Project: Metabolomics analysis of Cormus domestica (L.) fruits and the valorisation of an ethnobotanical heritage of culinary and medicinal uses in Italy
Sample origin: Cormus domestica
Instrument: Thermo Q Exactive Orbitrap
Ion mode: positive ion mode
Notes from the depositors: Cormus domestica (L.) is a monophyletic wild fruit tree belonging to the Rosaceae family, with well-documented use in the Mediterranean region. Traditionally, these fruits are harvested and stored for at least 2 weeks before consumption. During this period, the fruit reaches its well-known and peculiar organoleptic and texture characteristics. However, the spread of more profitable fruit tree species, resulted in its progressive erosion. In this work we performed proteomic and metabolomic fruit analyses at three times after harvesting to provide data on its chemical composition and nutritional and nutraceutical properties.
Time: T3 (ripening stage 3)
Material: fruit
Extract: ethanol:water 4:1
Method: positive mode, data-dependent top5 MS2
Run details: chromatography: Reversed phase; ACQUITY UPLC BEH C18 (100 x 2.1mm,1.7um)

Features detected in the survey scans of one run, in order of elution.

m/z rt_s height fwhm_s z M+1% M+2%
220.9809 24 1.3e7 3 - - -
214.9173 24 1.2e7 3 - - -
214.9884 24 1.2e7 3 - - -
158.0123 24 1.1e7 3 - - -
91.0239 24 9.9e6 3 - - -
166.9863 24 9.1e6 3 - - -
106.9630 24 8.9e6 3 - - -
143.0356 24 8.6e6 3 - - -
198.9398 24 7.9e6 3 - - -
181.0017 24 7.7e6 3 - - -
249.0454 24 7.4e6 4 - - -
138.9913 24 7.0e6 3 - - -
165.0606 24 7.0e6 3 - - -
146.0296 24 6.8e6 3 - - -
105.1102 27 3.8e7 3 - - -
219.0265 28 1.4e9 3 1 6 7
221.0421 28 1.1e9 2 1 6 7
381.0793 28 2.0e8 3 1 13 5
383.0949 28 9.3e7 2 1 13 6
104.0705 28 6.6e7 2 - - -
147.0762 28 2.7e7 4 - - -
249.0369 28 2.3e7 3 - - -
543.1319 28 2.1e7 2 - - -
201.0158 28 1.2e7 4 1 9 -
90.0549 28 1.0e7 4 - - -
133.0606 28 8.7e6 4 - - -
122.0810 28 7.8e6 4 - - -
86.0599 28 6.9e6 2 - - -
148.0602 29 7.2e7 4 - - -
166.0531 29 6.5e7 3 1 6 -
363.0685 29 4.7e7 2 - - -
130.0497 29 3.0e7 4 - - -
146.0810 29 2.8e7 4 1 6 -
120.0654 29 1.3e7 4 - - -
345.1390 29 9.8e6 4 - - -
285.1179 29 9.0e6 2 - - -
309.1179 29 9.0e6 3 - - -
286.0920 29 8.0e6 3 - - -
507.1919 29 7.2e6 3 - - -
265.0916 29 6.9e6 2 - - -
116.0705 29 8.6e8 3 1 5 -
325.1131 29 4.0e8 4 1 14 3
145.0494 29 3.2e8 3 1 7 1
204.0865 29 1.1e8 4 1 9 -
289.0917 29 7.4e7 4 1 13 3
271.0810 29 4.6e7 4 1 14 -
335.0372 29 4.5e7 2 - - -
307.1022 29 2.4e7 4 1 16 -
247.0811 29 2.4e7 4 1 10 -
229.0704 29 2.2e7 4 1 12 -
253.0704 29 2.0e7 4 1 18 -
223.0598 29 1.8e7 4 1 11 -
259.0811 29 1.7e7 4 1 14 -
70.0650 29 1.4e7 2 - - -
423.0894 29 1.4e7 4 1 14 -
199.0598 29 1.2e7 4 - - -
112.0503 29 1.2e7 2 - - -
241.0702 29 1.0e7 4 - - -
134.0810 29 1.0e7 4 - - -
256.0813 29 1.0e7 2 - - -
337.0529 29 9.2e6 2 - - -
217.0706 29 9.1e6 4 - - -
255.0973 29 8.9e6 3 - - -
181.0493 29 8.4e6 4 - - -
124.0392 29 8.0e6 3 - - -
487.1656 29 7.9e6 3 - - -
164.0916 29 7.7e6 4 - - -
211.0598 29 7.5e6 4 - - -
176.0916 29 7.3e6 4 - - -
123.0551 29 6.8e6 3 - - -
191.1023 29 6.8e6 2 - - -
183.0863 30 7.2e8 5 1 6 1
85.0283 30 2.7e8 2 1 6 -
129.0545 30 2.5e8 6 1 7 1
165.0757 30 2.0e8 5 1 7 1
147.0651 30 1.5e8 5 1 7 1
163.0599 30 1.2e8 6 1 7 4
111.0440 30 1.1e8 6 1 7 -
99.0440 30 1.1e8 6 1 7 -
117.0545 30 9.4e7 7 1 6 -
268.1038 30 8.6e7 3 1 11 -
128.0704 30 7.1e7 3 1 7 -
109.0283 30 5.0e7 5 1 8 -
279.0709 30 4.8e7 5 1 12 -
103.0388 30 4.1e7 10 1 5 -
342.1393 30 3.3e7 5 1 12 -
174.0759 30 3.0e7 3 1 9 -
87.0439 30 2.2e7 6 1 6 -
83.0490 30 2.1e7 6 1 6 -
241.1544 30 1.8e7 2 1 13 -
261.0369 30 1.7e7 5 1 8 -
81.0334 30 1.6e7 6 1 6 -
170.0809 30 1.6e7 2 - - -
160.0967 30 1.6e7 3 - - -
347.0946 30 1.5e7 3 1 19 -
281.0866 30 1.4e7 4 - - -
222.0970 30 1.4e7 4 - - -
133.0493 30 1.3e7 10 - - -
206.1021 30 1.2e7 3 - - -
263.0760 30 1.1e7 3 - - -
